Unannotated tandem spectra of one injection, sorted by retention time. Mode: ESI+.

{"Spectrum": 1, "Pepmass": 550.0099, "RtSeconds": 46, "peaks": [[115.960,31],[133.969,24],[161.057,15],[228.903,14],[229.921,22],[250.916,16],[254.147,16],[261.973,14],[321.925,27],[325.792,17],[453.922,14],[497.240,16],[502.890,15],[526.993,100],[527.489,42],[527.990,32],[528.498,18],[536.980,15]]}

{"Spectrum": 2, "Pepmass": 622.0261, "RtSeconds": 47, "peaks": [[249.893,28],[320.027,40],[375.989,57],[385.066,46],[401.907,39],[515.747,32],[524.943,47],[535.034,22],[540.002,18],[565.954,32],[583.884,36],[594.170,26],[605.675,35],[622.035,100]]}

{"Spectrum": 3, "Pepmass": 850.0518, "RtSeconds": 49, "peaks": [[247.926,17],[277.963,17],[319.931,18],[324.924,20],[432.827,17],[441.994,18],[471.950,19],[472.934,18],[503.938,21],[543.967,22],[548.139,21],[655.975,20],[675.987,18],[727.953,17],[807.059,19],[808.003,100],[809.004,71],[850.050,56]]}

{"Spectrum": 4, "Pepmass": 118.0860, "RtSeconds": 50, "peaks": [[99.951,18],[118.086,100]]}

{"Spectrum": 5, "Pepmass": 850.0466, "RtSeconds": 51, "peaks": [[185.944,13],[228.908,14],[234.960,18],[287.997,13],[319.927,14],[340.929,15],[366.079,19],[376.092,14],[458.941,13],[515.846,14],[519.931,13],[523.950,14],[591.957,14],[655.992,15],[719.908,13],[807.075,17],[807.999,100],[809.008,39]]}

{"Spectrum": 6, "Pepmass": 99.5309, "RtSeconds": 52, "peaks": [[98.985,100]]}

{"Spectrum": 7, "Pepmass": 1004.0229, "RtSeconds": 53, "peaks": [[84.078,14],[86.093,11],[358.963,27],[371.971,12],[486.903,10],[507.738,14],[592.886,14],[717.930,13],[784.861,12],[818.910,14],[887.547,15],[922.000,13],[923.980,12],[943.989,100],[944.094,12],[944.988,49],[949.453,13],[949.661,12]]}

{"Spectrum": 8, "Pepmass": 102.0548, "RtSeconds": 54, "peaks": [[79.018,100],[88.023,92],[91.031,51],[97.029,62],[99.023,52],[100.032,53],[102.052,45]]}

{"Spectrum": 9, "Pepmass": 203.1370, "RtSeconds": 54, "peaks": [[92.058,67],[100.048,48],[120.077,43],[132.100,100],[158.990,26],[160.958,63],[162.012,46],[163.938,74],[167.073,78]]}

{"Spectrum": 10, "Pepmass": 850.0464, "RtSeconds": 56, "peaks": [[235.973,22],[245.945,21],[248.919,17],[250.905,17],[307.066,19],[319.930,23],[342.910,15],[376.929,18],[451.957,20],[523.964,17],[543.986,17],[563.950,26],[568.818,17],[672.040,19],[808.002,100],[808.996,56],[809.998,17],[850.045,54]]}

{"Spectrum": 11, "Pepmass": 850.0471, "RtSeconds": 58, "peaks": [[218.970,28],[229.941,27],[235.973,26],[245.948,26],[248.917,27],[288.007,24],[349.985,23],[401.739,26],[418.879,24],[523.962,26],[543.989,29],[608.829,24],[635.980,27],[675.964,36],[807.998,100],[809.008,38],[809.986,39],[850.046,90]]}

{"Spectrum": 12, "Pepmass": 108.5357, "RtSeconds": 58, "peaks": [[87.084,27],[90.948,100],[97.515,81]]}

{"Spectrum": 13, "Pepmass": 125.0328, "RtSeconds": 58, "peaks": [[84.961,36],[84.986,4],[89.060,25],[96.047,10],[125.031,100]]}

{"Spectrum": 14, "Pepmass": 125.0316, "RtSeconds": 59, "peaks": [[83.031,95],[107.949,67],[125.035,100]]}

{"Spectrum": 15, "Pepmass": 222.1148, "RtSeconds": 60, "peaks": [[97.072,33],[103.051,28],[105.067,28],[120.080,100],[141.960,44],[157.951,23],[162.004,28],[178.124,28],[179.120,31],[181.879,3],[181.973,23],[186.810,18],[204.015,32]]}

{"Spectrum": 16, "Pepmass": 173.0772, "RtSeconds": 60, "peaks": [[84.963,40],[109.067,41],[109.957,32],[128.133,25],[132.007,31],[143.826,4],[150.014,63],[153.991,40],[154.080,39],[155.066,14],[173.080,100]]}

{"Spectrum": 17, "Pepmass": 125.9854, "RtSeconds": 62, "peaks": [[82.063,82],[84.959,80],[88.005,9],[97.064,74],[102.020,58],[109.051,100]]}

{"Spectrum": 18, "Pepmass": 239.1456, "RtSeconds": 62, "peaks": [[117.056,39],[133.090,100],[151.097,38],[163.076,33],[172.113,34],[172.975,45],[183.176,19],[191.953,26],[195.124,42],[198.953,17],[206.919,37],[209.158,51],[227.015,5]]}

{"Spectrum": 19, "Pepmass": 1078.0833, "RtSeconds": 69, "peaks": [[93.941,9],[153.102,9],[154.083,9],[156.061,11],[157.046,10],[157.083,100],[287.104,9],[494.853,10],[540.880,8],[551.057,7],[556.708,8],[922.006,12],[943.976,10],[944.019,9],[950.299,9],[954.993,7],[1030.975,9],[1056.968,8]]}

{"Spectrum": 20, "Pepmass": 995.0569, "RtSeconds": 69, "peaks": [[250.909,22],[328.971,18],[433.944,20],[459.163,20],[485.992,15],[551.864,17],[563.950,24],[565.977,15],[617.908,15],[688.992,16],[699.699,16],[737.612,19],[761.531,20],[784.611,17],[823.348,15],[922.007,100],[922.081,35],[923.005,24]]}

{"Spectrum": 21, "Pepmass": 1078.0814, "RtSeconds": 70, "peaks": [[154.043,14],[154.088,12],[157.051,17],[157.084,100],[158.024,13],[158.089,26],[172.983,13],[175.033,19],[196.059,16],[227.923,16],[492.468,15],[529.425,15],[759.787,16],[820.675,15],[870.632,16],[923.642,13],[943.988,20],[1056.929,13]]}

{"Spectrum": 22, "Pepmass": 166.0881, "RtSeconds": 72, "peaks": [[82.031,64],[84.960,57],[108.044,36],[120.079,100],[120.097,55],[121.092,58],[125.988,58],[143.993,32],[144.964,74],[148.014,33],[162.007,37]]}

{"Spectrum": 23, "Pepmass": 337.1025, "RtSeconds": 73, "peaks": [[129.084,59],[185.075,35],[221.088,50],[246.014,31],[253.959,35],[274.846,47],[296.983,39],[312.848,17],[314.866,32],[316.965,13],[337.102,100]]}

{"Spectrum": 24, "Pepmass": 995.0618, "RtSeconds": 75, "peaks": [[175.036,18],[238.963,22],[257.957,24],[305.929,29],[309.097,26],[342.925,22],[413.939,23],[424.005,20],[525.936,22],[531.494,34],[549.895,23],[553.051,20],[677.989,19],[750.816,19],[922.006,100],[923.020,22],[926.823,20],[944.028,25]]}

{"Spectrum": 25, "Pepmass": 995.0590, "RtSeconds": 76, "peaks": [[247.939,32],[431.934,33],[453.943,26],[467.494,34],[499.792,33],[505.983,23],[543.963,34],[554.735,33],[565.967,24],[639.952,33],[789.996,28],[790.979,32],[810.751,27],[841.200,32],[857.526,26],[922.002,100],[922.998,48],[930.918,27]]}

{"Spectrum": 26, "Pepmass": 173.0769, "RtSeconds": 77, "peaks": [[86.098,56],[110.064,19],[125.984,27],[132.002,56],[150.009,44],[156.958,36],[173.078,100]]}

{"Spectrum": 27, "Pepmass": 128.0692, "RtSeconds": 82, "peaks": [[85.100,42],[99.094,54],[100.088,56],[106.016,45],[109.044,45],[111.042,25],[111.078,53],[128.070,100]]}

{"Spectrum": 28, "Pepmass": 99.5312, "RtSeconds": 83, "peaks": [[98.982,100],[99.043,48]]}

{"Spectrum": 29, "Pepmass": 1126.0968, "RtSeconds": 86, "peaks": [[116.032,13],[138.969,11],[173.074,11],[188.070,54],[189.076,23],[205.044,13],[205.096,100],[206.098,25],[207.101,17],[236.957,17],[287.108,12],[618.877,12],[715.988,11],[837.940,11],[853.891,14],[922.003,73],[922.077,22],[975.751,13]]}

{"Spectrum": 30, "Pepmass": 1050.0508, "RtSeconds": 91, "peaks": [[125.044,22],[126.053,22],[127.077,33],[129.026,40],[129.052,100],[129.098,25],[130.055,25],[223.093,27],[321.928,26],[359.940,25],[496.929,31],[709.779,29],[714.999,25],[894.259,24],[922.007,91],[922.972,25],[956.044,25],[1006.075,23]]}

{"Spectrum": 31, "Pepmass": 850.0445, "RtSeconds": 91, "peaks": [[83.057,21],[164.955,19],[245.939,18],[302.987,17],[341.914,16],[348.974,28],[359.947,18],[450.755,16],[488.994,18],[491.000,15],[563.966,20],[593.869,16],[788.251,16],[807.998,100],[808.999,35],[813.051,19],[838.004,15],[850.048,74]]}

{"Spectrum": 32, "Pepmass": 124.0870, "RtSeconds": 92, "peaks": [[107.067,36],[124.088,100]]}

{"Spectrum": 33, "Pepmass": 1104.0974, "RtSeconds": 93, "peaks": [[130.057,14],[175.033,10],[179.070,12],[181.086,17],[183.063,9],[183.099,100],[184.104,36],[249.051,9],[352.030,11],[527.752,9],[637.144,14],[641.663,9],[796.634,9],[872.052,12],[923.002,10],[943.993,22],[946.014,9],[1066.574,10]]}

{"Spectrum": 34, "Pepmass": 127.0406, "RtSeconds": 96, "peaks": [[84.958,35],[127.041,100]]}

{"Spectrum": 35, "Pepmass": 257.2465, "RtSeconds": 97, "peaks": [[133.088,86],[150.138,71],[151.102,100],[163.071,68],[177.130,64],[182.126,29],[183.174,61],[201.070,68],[205.155,43],[212.101,66],[212.886,68],[226.985,82],[238.195,61],[239.149,51],[240.153,61],[241.177,60]]}

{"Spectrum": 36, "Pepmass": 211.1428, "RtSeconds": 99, "peaks": [[125.988,44],[138.136,29],[149.056,100],[153.087,30],[154.073,16],[169.096,27],[193.103,25],[195.118,72],[211.141,51]]}

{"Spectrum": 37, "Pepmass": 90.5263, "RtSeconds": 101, "peaks": [[79.018,57],[87.001,100],[88.020,42],[88.524,95]]}

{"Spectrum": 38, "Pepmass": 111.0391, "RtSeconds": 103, "peaks": [[79.018,58],[87.002,41],[93.045,38],[96.007,100],[97.028,50],[97.999,29],[99.015,52],[101.125,32]]}

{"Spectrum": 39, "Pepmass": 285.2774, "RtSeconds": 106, "peaks": [[99.118,86],[101.005,86],[116.004,75],[124.037,91],[159.135,49],[208.182,67],[231.990,70],[243.235,98],[256.924,100]]}

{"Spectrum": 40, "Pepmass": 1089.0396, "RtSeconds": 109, "peaks": [[151.011,29],[167.022,36],[167.045,50],[168.039,100],[169.039,26],[171.059,22],[175.033,34],[414.262,22],[683.732,36],[746.568,23],[754.060,34],[884.518,22],[922.018,28],[927.512,29],[928.760,26],[943.968,88],[944.028,22],[944.997,29]]}

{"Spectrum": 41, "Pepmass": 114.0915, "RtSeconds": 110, "peaks": [[75.085,36],[114.093,100]]}

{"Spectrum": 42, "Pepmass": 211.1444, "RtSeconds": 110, "peaks": [[118.047,32],[131.075,43],[149.058,29],[151.094,30],[170.957,34],[183.147,27],[188.968,54],[193.078,39],[195.097,34],[195.119,37],[211.147,100]]}

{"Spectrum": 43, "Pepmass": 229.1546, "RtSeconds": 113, "peaks": [[86.095,38],[116.071,37],[130.961,17],[136.994,41],[166.952,40],[186.954,25],[205.967,33],[229.159,100]]}

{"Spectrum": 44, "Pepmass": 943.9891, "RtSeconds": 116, "peaks": [[177.022,12],[187.063,12],[287.158,11],[384.107,14],[498.490,12],[504.125,14],[518.975,10],[530.972,12],[565.953,11],[583.980,10],[598.913,11],[607.839,10],[705.949,11],[765.980,12],[824.934,10],[825.140,11],[852.939,10],[943.983,100]]}

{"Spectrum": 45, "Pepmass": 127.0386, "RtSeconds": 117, "peaks": [[81.964,53],[84.959,100],[99.080,58],[107.951,39],[108.048,46],[110.101,43],[127.040,90]]}

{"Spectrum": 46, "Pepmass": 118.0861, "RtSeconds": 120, "peaks": [[90.950,9],[118.086,100]]}

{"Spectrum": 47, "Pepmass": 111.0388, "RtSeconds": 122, "peaks": [[89.141,11],[89.505,33],[97.029,27],[98.513,100],[100.522,24],[108.516,25]]}

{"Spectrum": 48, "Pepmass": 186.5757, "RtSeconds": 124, "peaks": [[83.089,32],[115.979,28],[123.080,47],[124.004,22],[145.932,25],[146.038,26],[151.050,27],[156.031,38],[158.044,35],[158.867,24],[159.966,24],[165.042,100],[166.063,64],[169.006,32],[173.014,34],[175.066,68],[181.954,36],[185.018,26]]}

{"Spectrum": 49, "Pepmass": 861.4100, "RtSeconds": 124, "peaks": [[100.106,10],[183.043,21],[203.035,10],[209.032,11],[251.073,14],[271.092,10],[275.700,11],[304.113,11],[329.110,48],[356.077,11],[373.099,20],[415.111,18],[417.112,11],[457.211,10],[501.184,42],[587.261,100],[588.262,23],[611.422,10]]}

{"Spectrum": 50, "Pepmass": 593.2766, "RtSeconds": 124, "peaks": [[129.100,35],[162.863,37],[181.030,32],[187.066,33],[191.042,40],[233.051,53],[277.059,33],[312.096,40],[318.836,42],[319.124,100],[319.195,35],[320.087,43],[361.073,45],[385.066,38],[427.705,36],[458.166,48],[469.029,45],[505.174,43]]}

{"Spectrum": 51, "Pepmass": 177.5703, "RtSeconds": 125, "peaks": [[79.066,20],[83.084,100],[97.991,33],[99.070,21],[99.945,16],[139.018,15],[140.002,14],[140.985,8],[144.036,8],[148.051,28],[157.055,31],[159.008,23],[159.050,25],[160.026,24],[161.102,31],[164.017,15],[166.064,70],[175.067,29]]}

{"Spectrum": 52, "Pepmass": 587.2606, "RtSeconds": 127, "peaks": [[183.041,56],[201.052,54],[203.032,32],[209.023,33],[249.067,40],[264.056,35],[269.801,38],[273.102,32],[282.057,37],[289.108,38],[293.100,37],[311.145,37],[313.116,100],[313.200,44],[403.071,32],[450.196,37],[451.692,33],[501.183,78]]}

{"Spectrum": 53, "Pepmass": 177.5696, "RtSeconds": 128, "peaks": [[87.893,14],[109.063,18],[111.084,24],[124.010,14],[124.033,28],[128.953,22],[140.000,16],[148.063,16],[151.045,21],[153.964,18],[156.003,13],[157.023,15],[157.059,70],[158.009,22],[166.061,100],[167.073,25],[169.065,14],[175.067,41]]}

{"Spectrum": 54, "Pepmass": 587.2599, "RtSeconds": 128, "peaks": [[183.043,29],[197.060,20],[199.018,21],[201.055,36],[225.036,25],[249.067,24],[258.074,19],[269.086,23],[279.127,19],[286.098,27],[297.138,59],[299.857,19],[311.112,24],[312.131,23],[313.112,100],[314.115,19],[373.102,37],[443.190,20]]}

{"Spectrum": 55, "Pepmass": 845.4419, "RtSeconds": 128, "peaks": [[236.963,36],[249.048,28],[273.079,26],[297.141,100],[297.183,23],[298.147,66],[310.119,22],[336.003,30],[416.268,25],[419.112,21],[479.175,23],[497.559,21],[500.957,25],[571.290,64],[572.294,48],[676.000,25],[705.141,23],[808.001,36]]}

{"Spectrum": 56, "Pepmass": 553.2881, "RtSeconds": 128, "peaks": [[111.078,34],[129.073,38],[150.970,33],[205.030,32],[232.090,29],[247.057,33],[254.162,29],[257.147,100],[258.153,42],[275.158,50],[276.161,57],[279.131,87],[298.138,31],[342.006,37],[356.077,38],[399.261,31],[442.483,38],[526.985,30]]}

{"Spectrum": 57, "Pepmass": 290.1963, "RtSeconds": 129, "peaks": [[117.099,20],[123.041,32],[133.965,19],[139.041,48],[140.049,27],[145.052,21],[147.044,45],[160.079,17],[166.052,22],[168.079,26],[174.101,17],[207.066,26],[208.067,17],[212.075,26],[213.112,16],[245.083,19],[273.082,16],[290.194,100]]}

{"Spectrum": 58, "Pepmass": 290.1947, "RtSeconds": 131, "peaks": [[85.026,14],[111.040,19],[118.086,19],[125.095,19],[129.086,14],[139.038,43],[145.053,21],[147.118,17],[151.041,20],[161.062,18],[165.052,23],[170.057,22],[190.990,17],[207.065,32],[248.007,21],[271.099,17],[273.128,18],[290.194,100]]}

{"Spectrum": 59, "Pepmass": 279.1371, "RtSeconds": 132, "peaks": [[101.095,20],[116.016,18],[118.013,16],[129.068,18],[144.011,40],[149.023,25],[159.085,23],[162.022,100],[163.026,21],[165.111,16],[176.045,18],[181.030,20],[191.969,20],[237.178,23],[262.106,93],[263.111,19],[264.111,17],[279.138,43]]}

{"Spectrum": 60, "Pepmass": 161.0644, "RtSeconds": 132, "peaks": [[97.964,7],[100.991,21],[115.976,16],[117.039,25],[126.042,28],[138.031,16],[139.046,23],[143.072,19],[145.083,21],[146.979,9],[152.061,31],[161.063,100]]}

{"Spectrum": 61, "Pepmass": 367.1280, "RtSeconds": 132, "peaks": [[142.948,18],[159.105,22],[161.145,23],[167.069,21],[189.048,16],[207.057,22],[215.058,22],[246.161,19],[251.079,32],[253.159,22],[277.088,21],[282.786,20],[315.103,18],[321.123,100],[336.247,18],[341.223,16],[349.167,17],[365.180,18]]}

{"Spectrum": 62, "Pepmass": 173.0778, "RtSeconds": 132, "peaks": [[90.059,31],[90.900,22],[99.084,33],[109.109,22],[113.056,26],[125.993,21],[131.925,28],[132.003,27],[137.998,28],[148.981,20],[150.013,38],[154.093,31],[173.078,100]]}

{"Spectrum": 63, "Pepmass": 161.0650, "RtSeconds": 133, "peaks": [[97.981,37],[118.084,12],[131.962,11],[132.099,30],[137.989,38],[139.056,36],[140.035,55],[140.110,17],[141.958,42],[143.072,34],[150.050,14],[161.065,100]]}

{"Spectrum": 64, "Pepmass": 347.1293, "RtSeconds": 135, "peaks": [[100.003,14],[125.056,14],[130.019,21],[140.994,13],[150.067,18],[151.904,13],[152.928,15],[153.052,43],[170.064,13],[184.983,15],[185.082,100],[186.085,38],[194.049,13],[196.028,13],[211.144,15],[229.116,12],[326.919,12],[333.693,13]]}

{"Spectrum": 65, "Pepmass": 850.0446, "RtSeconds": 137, "peaks": [[162.052,15],[182.964,16],[298.901,16],[299.925,43],[315.134,20],[337.112,17],[370.160,17],[449.949,14],[498.974,15],[501.162,33],[607.957,14],[655.549,14],[675.989,15],[691.907,14],[696.007,16],[808.001,100],[809.007,28],[850.046,20]]}

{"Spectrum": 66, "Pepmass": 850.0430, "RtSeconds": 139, "peaks": [[235.973,24],[295.922,21],[297.936,24],[319.934,20],[346.979,21],[367.194,21],[381.929,21],[431.955,22],[456.721,20],[501.156,24],[583.990,27],[590.841,21],[666.297,21],[675.981,34],[714.138,22],[807.999,100],[809.003,29],[850.049,28]]}

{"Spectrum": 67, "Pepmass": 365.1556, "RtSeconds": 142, "peaks": [[109.107,10],[123.043,12],[136.039,9],[151.014,10],[151.075,10],[167.045,10],[168.061,8],[176.972,15],[189.039,11],[208.053,9],[210.007,7],[216.864,11],[217.089,9],[250.065,6],[309.094,10],[340.225,8],[348.006,7],[365.156,100]]}

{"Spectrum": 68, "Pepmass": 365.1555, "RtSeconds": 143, "peaks": [[132.106,24],[145.824,19],[176.890,14],[203.026,21],[246.972,15],[250.078,24],[252.135,18],[265.065,12],[266.211,21],[277.208,24],[294.917,26],[306.050,15],[307.307,8],[309.143,26],[329.116,22],[363.164,5],[363.285,22],[365.155,100]]}

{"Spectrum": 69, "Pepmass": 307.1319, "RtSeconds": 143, "peaks": [[125.029,25],[162.022,100],[162.054,38],[169.042,30],[174.161,48],[179.045,35],[179.072,27],[180.058,29],[181.049,31],[187.117,28],[190.082,28],[195.106,26],[199.099,26],[201.857,31],[264.893,34],[289.119,29],[290.096,28],[307.131,29]]}

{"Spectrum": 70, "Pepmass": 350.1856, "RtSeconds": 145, "peaks": [[82.946,56],[89.039,39],[101.057,44],[147.005,26],[160.931,41],[171.863,40],[177.083,49],[187.920,38],[219.121,34],[233.196,31],[236.936,43],[237.104,27],[237.138,42],[263.155,45],[267.117,41],[270.059,49],[282.074,58],[350.188,100]]}

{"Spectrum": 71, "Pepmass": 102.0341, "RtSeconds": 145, "peaks": [[79.017,100],[88.023,45],[90.978,7],[97.027,33],[100.031,41]]}

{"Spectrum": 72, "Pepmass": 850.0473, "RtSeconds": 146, "peaks": [[165.939,11],[245.942,12],[299.929,20],[319.941,14],[324.924,13],[339.943,12],[357.959,12],[408.192,13],[415.717,15],[547.897,14],[563.974,14],[585.860,15],[586.577,12],[600.023,12],[675.969,12],[807.996,100],[808.998,22],[850.051,19]]}

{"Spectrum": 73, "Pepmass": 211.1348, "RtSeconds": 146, "peaks": [[95.048,70],[149.059,86],[149.114,87],[150.994,74],[153.095,75],[153.134,25],[153.853,25],[157.125,28],[166.983,16],[167.073,96],[175.102,68],[175.931,21],[180.098,59],[183.152,67],[189.036,79],[193.118,72],[195.120,100],[195.142,87]]}

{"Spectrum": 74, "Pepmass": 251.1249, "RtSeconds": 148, "peaks": [[101.067,16],[120.080,18],[121.084,17],[151.014,23],[167.948,12],[190.041,25],[190.850,21],[195.047,19],[200.020,15],[205.113,14],[217.153,19],[238.131,30],[251.126,100]]}

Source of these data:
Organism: Homo sapiens
Mass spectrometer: maXis
Time: week 4
Method: C18 positive ESI, maXis Q-TOF
Clinical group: healthy
Material: skin swab, Armpit
Treatment: common beauty products applied
Study: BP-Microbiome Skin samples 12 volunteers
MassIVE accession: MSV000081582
